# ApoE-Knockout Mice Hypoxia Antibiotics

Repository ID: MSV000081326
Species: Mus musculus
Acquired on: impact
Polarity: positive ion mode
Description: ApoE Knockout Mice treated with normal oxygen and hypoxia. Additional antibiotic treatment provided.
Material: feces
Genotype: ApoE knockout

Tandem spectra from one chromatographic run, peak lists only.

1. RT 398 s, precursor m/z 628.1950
149.0439;14
167.0560;13
223.0640;63
224.0669;16
225.0449;36
227.0249;10
267.0010;15
268.9806;9
281.0544;20
285.0106;33
286.0105;12
287.0083;8
297.0827;8
299.0612;70
300.0627;16
301.0627;15
303.0206;11
304.0146;8
341.0183;8
355.0704;100
356.0711;23
357.0660;11
359.0283;32
360.0276;9
361.0268;11
371.1048;11
373.0824;9
563.3724;8

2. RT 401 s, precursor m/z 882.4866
102.0924;5
104.1032;6
135.1071;6
146.9792;5
184.0728;5
255.0674;7
260.9207;5
267.9704;5
283.0164;5
283.9967;5
285.9956;4
286.9983;5
303.9879;12
305.9204;7
305.9808;100
306.9821;18
307.9890;10
363.2923;5
413.0101;6
573.4783;5
575.5075;5
577.5115;5
578.5083;6
627.5262;5
754.4883;6
756.5026;5
880.4658;11
882.4905;9

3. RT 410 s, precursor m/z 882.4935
86.0969;8
104.1083;14
146.9852;10
151.0875;7
184.0739;12
208.9297;8
246.9123;11
267.9986;6
282.9742;8
284.0004;16
284.9996;14
288.9867;6
305.9826;100
306.3568;6
306.8824;6
306.9839;29
307.9732;6
321.2468;7
578.5204;9
586.7644;7
601.5168;5
603.5278;5
782.5467;6
878.4428;7
880.4073;6
880.4684;9
880.9530;8
882.4825;32

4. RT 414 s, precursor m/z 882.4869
102.0911;9
104.0822;9
104.1052;8
164.9934;8
200.9875;9
215.8834;8
243.9239;10
243.9550;10
246.9031;9
266.9934;8
268.0044;13
268.9899;9
283.9942;9
285.0248;9
303.9852;15
304.9411;11
305.9414;20
305.9817;100
306.9843;15
307.9855;14
322.0099;8
331.9929;10
408.3009;9
603.5555;8
709.4161;8
723.4770;10
880.4794;20
882.4875;32

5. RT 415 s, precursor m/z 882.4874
104.1091;8
146.9864;9
181.0111;8
184.0561;6
184.0723;25
231.9178;8
246.9132;9
268.0038;22
284.0032;13
284.9965;7
285.9971;8
305.9809;100
306.9840;24
324.0332;8
439.1289;9
516.3497;10
573.4980;9
577.4791;6
577.5228;13
579.5240;6
601.3835;7
621.4297;6
723.4950;6
819.4266;8
880.4437;17
880.4898;7
880.6192;8
882.4858;24

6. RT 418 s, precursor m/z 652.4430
97.1036;5
136.1231;5
148.0747;5
162.0850;6
189.1159;6
212.2065;7
218.1543;100
219.1544;11
264.2697;18
265.2793;5
268.2049;7
269.0889;7
282.2808;13
283.2455;6
297.1736;5
298.2147;6
318.3062;6
434.4888;5
435.2992;93
436.2374;7
436.3028;30
436.4204;6
437.3050;16
441.3424;5
535.1010;5
632.6304;5
649.4488;6
650.5670;7

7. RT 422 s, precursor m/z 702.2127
147.0710;9
149.0464;11
167.0566;27
184.0727;50
223.0646;65
224.0656;18
225.0440;42
268.9788;9
281.0521;17
285.0115;43
297.0841;26
298.0847;13
299.0618;90
300.0658;14
301.0623;9
303.0221;21
355.0699;100
356.0730;50
357.0701;34
359.0296;63
360.0297;36
361.0258;26
362.0271;13
371.0992;27
373.0806;35
429.0816;21
430.0921;16
431.0934;15

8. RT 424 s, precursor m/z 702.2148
86.0974;15
149.0463;17
167.0565;39
184.0750;78
223.0647;70
225.0441;35
266.9954;14
281.0506;34
285.0101;47
287.0134;15
299.0623;100
300.0660;33
301.0619;13
303.0217;26
341.0241;18
342.0184;23
343.0145;19
355.0700;95
356.0684;29
357.0670;38
359.0304;48
360.0288;25
361.0277;18
371.1023;22
373.0820;25
429.0925;22
431.0682;14
699.9710;13

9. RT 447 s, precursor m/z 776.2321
146.9833;8
147.0636;9
167.0568;22
184.0743;12
223.0646;53
224.0644;17
225.0456;20
281.0542;12
285.0111;23
286.0126;10
297.0816;9
299.0626;59
300.0644;15
303.0225;14
341.0192;12
355.0710;100
356.0702;37
357.0681;22
359.0298;51
360.0315;14
371.1016;25
372.0983;8
373.0823;20
415.0379;10
429.0883;20
430.0883;9
445.1206;9
446.1187;9

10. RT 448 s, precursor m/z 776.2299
146.9828;9
167.0290;9
167.0567;23
184.0745;15
223.0645;42
224.0659;17
225.0450;15
227.0373;11
239.1003;9
281.0525;11
285.0081;39
299.0609;55
300.0691;22
301.0628;14
303.0218;20
304.0226;10
342.0228;11
343.0109;9
355.0720;100
356.0728;28
357.0679;14
359.0293;25
360.0226;10
371.1046;32
372.1153;9
373.0801;11
429.0894;10
430.0878;17

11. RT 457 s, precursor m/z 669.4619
88.0465;7
115.0796;7
125.0896;7
139.0564;9
157.1163;7
173.1227;7
313.2941;7
342.7197;7
361.2223;8
389.2047;7
397.0358;7
409.2653;8
429.2817;8
429.7852;8
433.1564;7
439.2863;7
467.3067;7
496.3360;13
496.8217;12
554.8769;12
555.3385;9
583.8889;8
598.0763;7
621.8842;7
667.4494;100
667.5619;8
667.7867;73
669.4689;8
